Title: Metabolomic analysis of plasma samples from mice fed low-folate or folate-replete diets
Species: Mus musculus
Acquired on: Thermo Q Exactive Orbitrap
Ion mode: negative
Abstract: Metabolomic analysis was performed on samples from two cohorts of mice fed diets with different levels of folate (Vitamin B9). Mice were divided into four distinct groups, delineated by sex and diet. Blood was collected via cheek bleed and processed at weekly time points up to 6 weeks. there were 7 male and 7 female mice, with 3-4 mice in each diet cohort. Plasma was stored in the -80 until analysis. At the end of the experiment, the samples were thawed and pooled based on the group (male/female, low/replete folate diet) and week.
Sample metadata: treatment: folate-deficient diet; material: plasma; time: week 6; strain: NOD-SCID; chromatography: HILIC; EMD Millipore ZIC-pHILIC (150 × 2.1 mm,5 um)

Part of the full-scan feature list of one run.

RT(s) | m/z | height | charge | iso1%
632 | 320.896 | 5.6e4 | - | -
632 | 408.993 | 4.8e4 | - | -
632 | 130.999 | 4.4e4 | - | -
632 | 188.987 | 4.4e4 | - | -
633 | 209.031 | 3.2e5 | 1 | 7
633 | 390.982 | 2.5e5 | 1 | 15
633 | 442.963 | 2.0e5 | 1 | 16
633 | 253.050 | 2.0e5 | - | -
633 | 389.986 | 7.1e4 | - | -
633 | 406.903 | 6.5e4 | - | -
633 | 468.960 | 5.5e4 | - | -
633 | 520.940 | 4.8e4 | - | -
633 | 313.005 | 3.9e4 | - | -
634 | 111.009 | 2.6e5 | - | -
634 | 198.955 | 1.7e5 | - | -
634 | 231.051 | 9.3e4 | - | -
634 | 83.014 | 8.5e4 | - | -
634 | 294.994 | 5.6e4 | - | -
634 | 275.032 | 4.3e4 | - | -
634 | 364.986 | 4.2e4 | - | -
634 | 460.974 | 3.8e4 | - | -
635 | 249.008 | 9.7e4 | - | -
635 | 255.060 | 9.7e4 | - | -
635 | 282.108 | 8.9e4 | - | -
635 | 284.975 | 7.2e4 | - | -
635 | 307.152 | 5.9e4 | - | -
636 | 203.835 | 2.5e5 | - | -
636 | 152.981 | 6.6e4 | - | -
636 | 151.985 | 4.7e4 | - | -
638 | 260.999 | 3.6e5 | 1 | 7
638 | 260.126 | 3.2e5 | 1 | 12
638 | 265.006 | 1.2e5 | - | -
638 | 300.992 | 6.4e4 | - | -
638 | 328.926 | 5.4e4 | - | -
638 | 172.026 | 4.3e4 | - | -
639 | 247.031 | 3.1e5 | - | -
639 | 145.008 | 8.4e4 | - | -
639 | 145.005 | 4.5e4 | - | -
639 | 245.020 | 4.4e4 | - | -
640 | 120.013 | 1.6e5 | - | -
640 | 396.958 | 1.6e5 | 1 | 21
640 | 145.019 | 7.8e4 | - | -
640 | 242.913 | 7.0e4 | - | -
640 | 145.061 | 6.5e4 | - | -
640 | 269.013 | 6.0e4 | - | -
640 | 272.961 | 5.3e4 | - | -
640 | 149.028 | 4.7e4 | - | -
640 | 429.003 | 4.4e4 | - | -
640 | 474.935 | 4.3e4 | - | -
640 | 318.980 | 4.2e4 | - | -
640 | 378.085 | 3.9e4 | - | -
641 | 140.012 | 1.7e5 | - | -
641 | 422.954 | 1.4e5 | 1 | 18
641 | 332.993 | 1.3e5 | - | -
641 | 335.000 | 6.8e4 | - | -
641 | 182.970 | 6.5e4 | - | -
641 | 124.020 | 5.8e4 | - | -
641 | 100.041 | 5.4e4 | - | -
641 | 407.021 | 5.3e4 | - | -
642 | 313.018 | 2.1e5 | 1 | 12
642 | 206.989 | 1.7e5 | - | -
642 | 343.980 | 1.3e5 | - | -
642 | 326.966 | 9.3e4 | - | -
642 | 356.983 | 7.2e4 | - | -
642 | 266.999 | 6.7e4 | - | -
642 | 410.970 | 5.9e4 | - | -
642 | 244.911 | 5.2e4 | - | -
642 | 224.987 | 5.0e4 | - | -
642 | 74.994 | 4.4e4 | - | -
642 | 233.947 | 4.1e4 | - | -
642 | 184.995 | 4.1e4 | - | -
642 | 222.963 | 4.0e4 | - | -
643 | 78.959 | 9.1e4 | - | -
643 | 160.992 | 3.9e4 | - | -
645 | 296.123 | 1.2e5 | - | -
645 | 145.009 | 1.2e5 | - | -
645 | 286.955 | 8.9e4 | - | -
645 | 500.931 | 4.0e4 | - | -
646 | 260.089 | 2.2e5 | - | -
646 | 239.035 | 1.5e5 | - | -
646 | 264.974 | 1.3e5 | - | -
646 | 372.972 | 1.0e5 | - | -
646 | 338.888 | 9.2e4 | - | -
646 | 196.929 | 8.2e4 | - | -
646 | 404.944 | 5.9e4 | - | -
646 | 323.063 | 4.5e4 | - | -
647 | 312.892 | 3.9e5 | - | -
647 | 229.012 | 1.8e5 | - | -
647 | 330.903 | 1.5e5 | - | -
647 | 201.052 | 1.4e5 | - | -
647 | 390.869 | 1.0e5 | - | -
647 | 335.063 | 1.0e5 | - | -
647 | 294.881 | 7.8e4 | - | -
647 | 372.859 | 7.5e4 | - | -
647 | 242.992 | 6.5e4 | - | -
647 | 235.914 | 6.4e4 | - | -
647 | 217.120 | 5.9e4 | - | -
647 | 219.063 | 5.1e4 | - | -
647 | 450.949 | 4.5e4 | - | -
647 | 380.870 | 4.4e4 | - | -
647 | 194.039 | 4.4e4 | - | -
648 | 252.925 | 4.2e5 | - | -
648 | 284.948 | 2.5e5 | - | -
648 | 261.029 | 9.3e4 | - | -
648 | 330.954 | 9.1e4 | - | -
648 | 372.119 | 7.2e4 | - | -
648 | 313.891 | 4.8e4 | - | -
648 | 356.899 | 4.8e4 | - | -
648 | 210.008 | 4.7e4 | - | -
648 | 176.944 | 4.7e4 | - | -
648 | 253.924 | 4.1e4 | - | -
648 | 336.994 | 4.1e4 | - | -
649 | 259.013 | 3.0e5 | - | -
649 | 125.900 | 2.6e5 | - | -
649 | 374.848 | 1.7e5 | - | -
649 | 392.858 | 1.2e5 | - | -
649 | 237.903 | 8.6e4 | - | -
649 | 307.008 | 5.1e4 | - | -
649 | 434.815 | 4.8e4 | - | -
649 | 326.990 | 4.4e4 | - | -
650 | 296.870 | 2.5e5 | - | -
650 | 103.004 | 1.5e5 | - | -
650 | 96.960 | 1.1e5 | - | -
650 | 255.913 | 1.1e5 | - | -
650 | 288.997 | 7.9e4 | - | -
650 | 256.918 | 5.2e4 | - | -
650 | 291.013 | 4.9e4 | - | -
650 | 454.814 | 4.8e4 | - | -
650 | 576.762 | 4.7e4 | - | -
652 | 259.023 | 2.7e5 | - | -
652 | 139.007 | 2.5e5 | - | -
652 | 474.814 | 2.1e5 | - | -
652 | 196.895 | 1.3e5 | - | -
652 | 176.933 | 8.0e4 | - | -
652 | 357.000 | 7.1e4 | - | -
652 | 194.997 | 6.8e4 | - | -
652 | 376.836 | 6.1e4 | - | -
652 | 135.945 | 5.5e4 | - | -
652 | 152.927 | 4.6e4 | - | -
652 | 436.804 | 4.4e4 | - | -
652 | 498.846 | 3.8e4 | - | -
653 | 158.926 | 4.4e5 | - | -
653 | 198.918 | 3.5e5 | - | -
653 | 436.829 | 2.5e5 | - | -
653 | 333.060 | 2.0e5 | 1 | 15
653 | 98.974 | 1.0e5 | - | -
653 | 360.877 | 9.4e4 | - | -
653 | 196.951 | 9.3e4 | - | -
653 | 458.854 | 8.6e4 | - | -
653 | 280.910 | 8.3e4 | - | -
653 | 610.803 | 8.2e4 | - | -
653 | 232.903 | 7.6e4 | - | -
653 | 256.911 | 7.3e4 | - | -
653 | 296.895 | 6.6e4 | - | -
653 | 156.937 | 5.9e4 | - | -
653 | 406.035 | 5.7e4 | - | -
653 | 352.891 | 3.9e4 | - | -
653 | 316.910 | 3.9e4 | - | -
654 | 394.847 | 3.7e5 | 1 | 16
654 | 534.805 | 2.4e5 | - | -
654 | 80.965 | 2.1e5 | - | -
654 | 163.025 | 1.8e5 | - | -
654 | 378.888 | 9.1e4 | - | -
654 | 390.901 | 8.7e4 | - | -
654 | 178.941 | 7.5e4 | - | -
654 | 632.784 | 7.1e4 | - | -
654 | 630.822 | 6.3e4 | - | -
654 | 178.885 | 6.0e4 | - | -
654 | 428.858 | 5.8e4 | - | -
654 | 316.869 | 5.6e4 | - | -
654 | 398.887 | 5.3e4 | - | -
654 | 504.012 | 5.0e4 | - | -
654 | 298.999 | 4.6e4 | - | -
654 | 432.857 | 4.3e4 | - | -
654 | 572.792 | 4.0e4 | - | -
654 | 623.974 | 3.8e4 | - | -
655 | 221.061 | 1.7e5 | - | -
655 | 532.844 | 1.3e5 | - | -
655 | 197.013 | 7.3e4 | - | -
655 | 652.759 | 5.9e4 | - | -
655 | 238.900 | 5.1e4 | - | -
655 | 554.781 | 4.5e4 | - | -
655 | 674.742 | 3.8e4 | - | -
656 | 654.766 | 7.5e4 | - | -
656 | 96.966 | 7.5e4 | - | -
656 | 556.788 | 6.3e4 | - | -
656 | 552.803 | 4.1e4 | - | -
657 | 179.057 | 2.5e5 | - | -
657 | 133.009 | 2.0e5 | - | -
657 | 454.839 | 2.0e5 | - | -
657 | 133.009 | 1.8e5 | - | -
657 | 412.870 | 1.7e5 | 1 | 17
657 | 467.092 | 1.2e5 | - | -
657 | 450.839 | 6.3e4 | - | -
657 | 510.861 | 6.2e4 | - | -
659 | 308.058 | 2.5e5 | - | -
659 | 168.991 | 1.7e5 | - | -
659 | 518.820 | 6.3e4 | - | -
659 | 574.799 | 6.0e4 | - | -
659 | 752.746 | 4.2e4 | - | -
